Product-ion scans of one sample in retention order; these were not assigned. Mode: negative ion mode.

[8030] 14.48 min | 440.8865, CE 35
abundant [over 20%]: 146.960, 174.955, 304.912
less abundant [5 to 20%]: 152.898, 261.099, 410.393

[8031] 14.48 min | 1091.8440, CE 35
abundant [over 20%]: 126.127, 127.940, 136.826, 150.924, 158.004, 167.147, 399.071, 401.259, 411.182, 584.603

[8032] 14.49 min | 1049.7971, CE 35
abundant [over 20%]: 164.794, 232.826, 263.895, 346.749, 385.990, 436.260

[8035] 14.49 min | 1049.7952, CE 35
abundant [over 20%]: 198.771, 206.092, 224.010, 283.331, 354.690, 635.488, 642.871, 744.885

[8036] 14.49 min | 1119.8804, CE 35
abundant [over 20%]: 941.779
less abundant [5 to 20%]: 1055.871
low abundance [up to 5%]: 311.007, 489.427, 731.670, 747.687, 956.157, 965.751

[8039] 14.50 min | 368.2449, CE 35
abundant [over 20%]: 87.993, 89.938, 122.854, 244.054, 249.164, 289.201, 296.097, 307.992, 324.092, 344.912

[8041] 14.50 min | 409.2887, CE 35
abundant [over 20%]: 81.018, 111.134, 136.825, 159.049, 195.856, 206.860, 227.867, 303.239, 305.013, 405.171

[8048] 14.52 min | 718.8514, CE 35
abundant [over 20%]: 135.005, 174.956, 242.943, 295.764, 310.931, 378.919, 383.895, 562.367, 669.082, 694.134

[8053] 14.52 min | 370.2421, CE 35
abundant [over 20%]: 64.954, 68.995, 112.985, 122.918, 135.165, 164.926, 176.187, 305.925, 325.027

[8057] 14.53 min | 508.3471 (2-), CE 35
abundant [over 20%]: 173.407, 174.955, 304.912
less abundant [5 to 20%]: 146.960, 282.113, 366.825, 372.900, 467.329, 784.144
low abundance [up to 5%]: 537.062

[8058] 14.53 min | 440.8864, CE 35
abundant [over 20%]: 146.960, 174.955, 304.912
less abundant [5 to 20%]: 105.865

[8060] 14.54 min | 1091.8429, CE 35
abundant [over 20%]: 151.110, 252.827, 293.230, 411.385, 499.335, 532.633, 610.257, 838.177

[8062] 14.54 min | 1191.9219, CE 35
abundant [over 20%]: 1014.822, 1056.869
less abundant [5 to 20%]: 255.113, 306.736, 361.888, 420.859, 472.870, 854.818, 1055.878, 1166.527

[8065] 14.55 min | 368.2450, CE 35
abundant [over 20%]: 63.000, 73.938, 189.083, 199.044, 224.076, 251.217, 268.065, 296.097, 311.177, 324.092

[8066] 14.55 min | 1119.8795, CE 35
abundant [over 20%]: 941.780
less abundant [5 to 20%]: 268.903, 485.505, 492.300, 518.970, 548.073, 687.482, 1052.611, 1055.862
low abundance [up to 5%]: 263.133

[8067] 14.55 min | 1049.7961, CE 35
abundant [over 20%]: 143.952, 160.056, 204.116, 232.846, 237.148, 272.337, 664.641, 719.061, 761.102, 890.369

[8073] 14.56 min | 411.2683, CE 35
abundant [over 20%]: 64.537, 76.489, 78.918, 86.201, 119.625, 173.401, 173.411, 175.210, 251.286, 335.459

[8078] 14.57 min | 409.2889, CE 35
abundant [over 20%]: 173.403, 173.412
less abundant [5 to 20%]: 64.505, 71.587, 104.968, 127.884, 140.293, 143.775, 149.642, 346.314

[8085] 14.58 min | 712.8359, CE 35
abundant [over 20%]: 174.956, 229.853, 304.915
less abundant [5 to 20%]: 92.091, 103.122, 270.197, 372.902, 489.314, 648.246

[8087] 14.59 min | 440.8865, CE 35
abundant [over 20%]: 146.960, 174.955, 304.912
less abundant [5 to 20%]: 88.869, 90.874, 121.142, 329.942

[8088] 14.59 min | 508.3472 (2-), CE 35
abundant [over 20%]: 173.400, 173.410, 174.955, 304.912
less abundant [5 to 20%]: 317.064, 372.900, 478.350, 807.829, 938.997, 956.220

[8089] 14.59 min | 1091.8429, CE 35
abundant [over 20%]: 110.139, 115.105, 122.835, 139.912, 215.165, 301.753, 345.650, 701.419, 975.689, 975.803

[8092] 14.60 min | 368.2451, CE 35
abundant [over 20%]: 88.945, 150.081, 224.076, 249.025, 284.855, 296.097, 324.091

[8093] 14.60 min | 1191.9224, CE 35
abundant [over 20%]: 1013.820, 1055.865
less abundant [5 to 20%]: 147.918, 150.057, 201.849, 240.096, 258.233, 535.856, 1091.084, 1162.950

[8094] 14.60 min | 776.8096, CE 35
abundant [over 20%]: 97.043, 105.117, 137.914, 164.926, 174.955, 577.632

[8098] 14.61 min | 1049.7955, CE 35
abundant [over 20%]: 121.914, 287.270, 294.716, 318.338, 413.706, 534.560, 721.408, 908.050, 942.100

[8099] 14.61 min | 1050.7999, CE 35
abundant [over 20%]: 139.075, 155.056, 168.029, 196.101, 227.837, 293.133, 362.328, 366.656, 518.831, 617.608

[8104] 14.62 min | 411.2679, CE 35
abundant [over 20%]: 78.918, 81.970, 82.956, 88.043, 94.953, 199.897, 218.217, 280.933

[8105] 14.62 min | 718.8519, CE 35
abundant [over 20%]: 99.936, 164.193, 174.956, 204.971, 242.942, 269.776, 283.788, 294.351, 307.183, 690.784

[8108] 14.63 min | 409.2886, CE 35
abundant [over 20%]: 78.989, 186.820, 193.999, 228.966, 399.825

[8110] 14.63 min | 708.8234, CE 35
abundant [over 20%]: 147.044, 164.927, 174.956, 200.169, 278.012, 286.698, 338.266, 368.889, 631.016

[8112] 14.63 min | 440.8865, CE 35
abundant [over 20%]: 146.960, 174.955, 304.912
less abundant [5 to 20%]: 73.910, 156.803, 158.924, 196.014, 241.302, 268.041
low abundance [up to 5%]: 67.029

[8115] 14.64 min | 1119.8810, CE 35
abundant [over 20%]: 941.780
less abundant [5 to 20%]: 118.089, 252.771, 372.143, 408.881, 432.133, 524.252, 1051.731
low abundance [up to 5%]: 118.084, 146.850

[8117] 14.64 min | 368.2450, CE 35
abundant [over 20%]: 79.881, 89.009, 89.869, 93.103, 110.059, 224.076, 296.096, 312.665, 324.091

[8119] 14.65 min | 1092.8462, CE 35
abundant [over 20%]: 122.884, 155.990, 197.193, 226.772, 235.933, 263.939, 478.370, 639.465, 795.279, 875.233

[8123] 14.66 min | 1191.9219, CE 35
abundant [over 20%]: 1013.819, 1055.867
less abundant [5 to 20%]: 232.127, 275.023, 287.254, 559.113, 598.111, 997.788, 1025.821, 1069.722

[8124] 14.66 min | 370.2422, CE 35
abundant [over 20%]: 68.995, 112.985, 152.178, 168.843, 289.809, 304.674, 347.929

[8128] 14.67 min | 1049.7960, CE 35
abundant [over 20%]: 101.965, 146.025, 147.127, 195.983, 288.329, 579.061, 634.414, 697.289, 763.018

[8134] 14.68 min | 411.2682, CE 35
abundant [over 20%]: 78.918, 79.908, 127.870, 170.157, 207.948, 248.058, 278.342, 378.208

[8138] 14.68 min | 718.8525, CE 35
abundant [over 20%]: 174.956, 181.886, 208.846, 223.123, 242.944, 310.931, 378.918, 420.842, 430.340, 702.090

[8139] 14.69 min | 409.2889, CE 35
abundant [over 20%]: 85.036, 108.847, 270.128, 327.802, 400.845

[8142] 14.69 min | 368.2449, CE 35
abundant [over 20%]: 73.966, 195.982, 224.076, 296.097, 303.107, 324.092, 336.266

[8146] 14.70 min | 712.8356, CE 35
abundant [over 20%]: 92.033, 124.976, 128.141, 174.956, 304.914, 357.225, 440.889
less abundant [5 to 20%]: 340.215, 487.479, 573.989

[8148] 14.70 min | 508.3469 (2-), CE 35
abundant [over 20%]: 173.404, 174.955, 304.912
less abundant [5 to 20%]: 190.821, 372.900, 405.006, 666.143, 792.142, 820.509, 846.921

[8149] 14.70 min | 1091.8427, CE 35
abundant [over 20%]: 125.981, 199.074, 218.215, 228.285, 261.234, 343.117, 388.441, 445.106, 529.787, 603.548

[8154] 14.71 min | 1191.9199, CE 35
abundant [over 20%]: 998.795, 1014.823, 1056.868
less abundant [5 to 20%]: 501.133, 573.536, 725.838, 892.272, 912.926, 1013.816, 1048.914

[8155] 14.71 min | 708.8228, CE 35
abundant [over 20%]: 164.927, 174.955, 232.914, 255.814, 300.902, 368.890, 376.003, 398.436, 566.933, 586.985

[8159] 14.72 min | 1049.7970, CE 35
abundant [over 20%]: 188.805, 280.737, 320.337, 357.067, 502.713, 730.271, 790.027

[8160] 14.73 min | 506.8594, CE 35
abundant [over 20%]: 123.022, 133.899, 166.892, 166.924, 174.955, 234.910, 277.339, 293.022, 445.105, 474.402

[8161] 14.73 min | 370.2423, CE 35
abundant [over 20%]: 68.995, 112.985, 147.301, 147.310, 147.320, 147.328, 173.405
less abundant [5 to 20%]: 94.445, 147.292, 147.338

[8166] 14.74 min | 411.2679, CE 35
abundant [over 20%]: 78.918, 122.857, 180.031, 312.151, 391.873

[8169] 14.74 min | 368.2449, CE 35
abundant [over 20%]: 122.897, 131.846, 224.076, 269.774, 296.096, 324.091

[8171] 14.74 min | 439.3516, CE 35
abundant [over 20%]: 91.055, 105.906, 122.867, 122.877, 166.923, 174.956, 286.816, 295.947, 300.801, 394.383

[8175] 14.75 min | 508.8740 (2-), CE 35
abundant [over 20%]: 173.405, 174.955, 304.912
less abundant [5 to 20%]: 122.787, 219.379, 283.192, 372.901, 407.462, 426.068, 706.201

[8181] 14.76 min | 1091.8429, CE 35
abundant [over 20%]: 122.860, 136.177, 141.968, 143.182, 221.913, 306.106, 412.731, 556.797, 845.479, 902.766

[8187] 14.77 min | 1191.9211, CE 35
abundant [over 20%]: 998.793, 1014.822, 1055.858, 1056.866
less abundant [5 to 20%]: 185.115, 211.850, 245.145, 261.899, 851.855

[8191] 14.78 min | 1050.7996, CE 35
abundant [over 20%]: 139.156, 188.858, 188.868, 195.889, 224.881, 279.836, 281.020, 550.787, 831.153, 1047.586

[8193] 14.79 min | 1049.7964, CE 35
abundant [over 20%]: 126.895, 138.072, 382.779, 446.902, 462.068, 466.012, 530.397, 820.917, 842.838, 947.215

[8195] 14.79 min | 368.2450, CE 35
abundant [over 20%]: 85.075, 171.068, 199.044, 224.075, 282.126, 296.097, 324.091

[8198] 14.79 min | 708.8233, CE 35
abundant [over 20%]: 122.900, 161.173, 164.927, 169.928, 174.956, 232.915, 236.210, 339.996, 368.890

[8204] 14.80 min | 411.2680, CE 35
abundant [over 20%]: 66.908, 78.918, 90.051, 99.999, 186.150, 234.899, 329.341, 359.990

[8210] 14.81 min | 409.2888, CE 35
abundant [over 20%]: 65.020, 66.888, 169.134, 171.809, 176.167, 197.107

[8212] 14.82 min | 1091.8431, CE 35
abundant [over 20%]: 138.045, 153.836, 154.819, 253.081, 354.222, 433.428, 822.011, 902.753, 957.968, 1061.600

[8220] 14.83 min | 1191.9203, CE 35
abundant [over 20%]: 997.792, 1013.820, 1055.863, 1119.585
less abundant [5 to 20%]: 620.355, 678.120, 706.407, 727.375, 828.300, 916.534

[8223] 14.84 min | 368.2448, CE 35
abundant [over 20%]: 72.948, 80.977, 107.850, 133.114, 172.207, 190.890, 224.076, 255.848, 296.097, 324.091

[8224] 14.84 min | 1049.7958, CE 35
abundant [over 20%]: 116.132, 142.162, 151.067, 208.134, 211.234, 817.065, 1024.339

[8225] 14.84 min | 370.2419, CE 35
abundant [over 20%]: 68.995, 112.985, 134.176, 211.948

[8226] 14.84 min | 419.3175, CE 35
abundant [over 20%]: 76.888, 79.952, 166.068, 231.196, 259.728, 288.864, 298.149, 300.938, 357.281

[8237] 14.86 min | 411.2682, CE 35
abundant [over 20%]: 77.954, 78.918, 87.963, 92.872, 136.941, 156.147, 216.263, 283.153, 293.343, 356.279

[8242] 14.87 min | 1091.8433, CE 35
abundant [over 20%]: 103.110, 114.073, 116.101, 122.850, 280.041, 303.923, 358.048, 415.769, 496.462, 1072.607

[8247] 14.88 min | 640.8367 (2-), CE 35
abundant [over 20%]: 164.926, 173.404, 232.913, 368.887
less abundant [5 to 20%]: 174.955, 242.942, 300.901, 459.193, 758.410, 1210.528

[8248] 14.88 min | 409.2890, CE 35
abundant [over 20%]: 147.307, 147.318, 147.327, 173.405
less abundant [5 to 20%]: 70.502, 147.289, 147.298, 151.140, 160.096, 178.595

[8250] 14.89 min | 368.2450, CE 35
abundant [over 20%]: 89.979, 199.045, 220.116, 224.076, 257.033, 296.097, 321.936, 324.092

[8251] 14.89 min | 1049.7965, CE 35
abundant [over 20%]: 163.141, 165.074, 173.182, 189.234, 210.262, 226.963, 231.080, 673.154, 741.743, 805.847

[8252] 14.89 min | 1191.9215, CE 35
abundant [over 20%]: 997.786, 1013.819, 1055.865
less abundant [5 to 20%]: 366.725, 398.216, 422.793, 425.277, 632.625, 1025.816, 1057.119

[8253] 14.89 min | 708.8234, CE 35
abundant [over 20%]: 164.927, 165.825, 174.956, 232.914, 298.844, 368.890, 375.227, 454.005, 482.958, 567.272

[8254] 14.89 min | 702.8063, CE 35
abundant [over 20%]: 174.955, 201.142, 259.129, 294.885, 304.914, 321.816, 348.923, 355.788, 369.263, 391.276

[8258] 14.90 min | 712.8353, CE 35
abundant [over 20%]: 122.865, 174.949, 174.956, 273.909, 304.915, 421.184, 440.890, 500.761, 539.950, 611.633

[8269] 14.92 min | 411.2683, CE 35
abundant [over 20%]: 78.918, 164.798, 205.099, 263.948, 364.852, 399.851

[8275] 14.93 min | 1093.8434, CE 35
abundant [over 20%]: 177.902, 191.243, 195.194, 243.290, 443.679, 470.244, 591.903, 593.888, 679.128, 802.440

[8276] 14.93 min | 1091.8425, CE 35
abundant [over 20%]: 311.876, 321.238, 339.817, 404.799, 432.251, 477.717, 588.379, 699.839, 706.734, 778.926

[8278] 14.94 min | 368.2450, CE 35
abundant [over 20%]: 74.103, 94.911, 170.952, 224.076, 296.096, 324.091, 326.049, 355.387

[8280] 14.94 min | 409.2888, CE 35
abundant [over 20%]: 85.898, 85.919, 167.081, 308.190

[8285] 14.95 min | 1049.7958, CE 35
abundant [over 20%]: 122.852, 256.792, 311.819, 567.170, 582.727, 809.480, 815.674, 831.394, 912.832, 982.413

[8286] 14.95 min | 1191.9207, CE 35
abundant [over 20%]: 998.788, 1013.808, 1014.821, 1056.870
less abundant [5 to 20%]: 408.067, 689.280, 727.182, 786.889, 878.442, 904.583

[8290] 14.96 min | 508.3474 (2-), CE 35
abundant [over 20%]: 173.402, 174.955, 304.912
less abundant [5 to 20%]: 173.412, 185.421, 368.647, 372.900, 431.612
low abundance [up to 5%]: 145.080, 222.130

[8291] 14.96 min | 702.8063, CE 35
abundant [over 20%]: 101.962, 174.956, 176.986, 243.264, 294.886, 304.914, 392.100, 656.441

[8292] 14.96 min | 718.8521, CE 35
abundant [over 20%]: 164.928, 174.956, 175.203, 187.893, 189.894, 242.944, 250.312, 310.931, 378.918, 672.365

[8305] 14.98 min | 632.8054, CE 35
abundant [over 20%]: 164.926, 179.957, 219.049, 268.876, 279.861, 299.069, 385.247, 546.923, 555.137

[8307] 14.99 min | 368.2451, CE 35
abundant [over 20%]: 79.960, 224.076, 246.002, 277.802, 296.096, 324.092

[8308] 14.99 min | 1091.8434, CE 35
abundant [over 20%]: 122.853, 171.824, 350.288, 386.252, 456.892, 561.213, 730.863

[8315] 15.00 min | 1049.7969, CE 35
abundant [over 20%]: 125.119, 151.075, 185.030, 237.838, 269.192, 535.098, 741.725

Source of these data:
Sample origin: Homo sapiens
MS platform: Obitrap ID-X Tribrid
Sample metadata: decomposition stage: Fresh; time: 2-10 days (fresh, pre-placement); material: tibial bone; method: HILIC, negative ESI, metabolomics; clinical group: deceased body donor
Project: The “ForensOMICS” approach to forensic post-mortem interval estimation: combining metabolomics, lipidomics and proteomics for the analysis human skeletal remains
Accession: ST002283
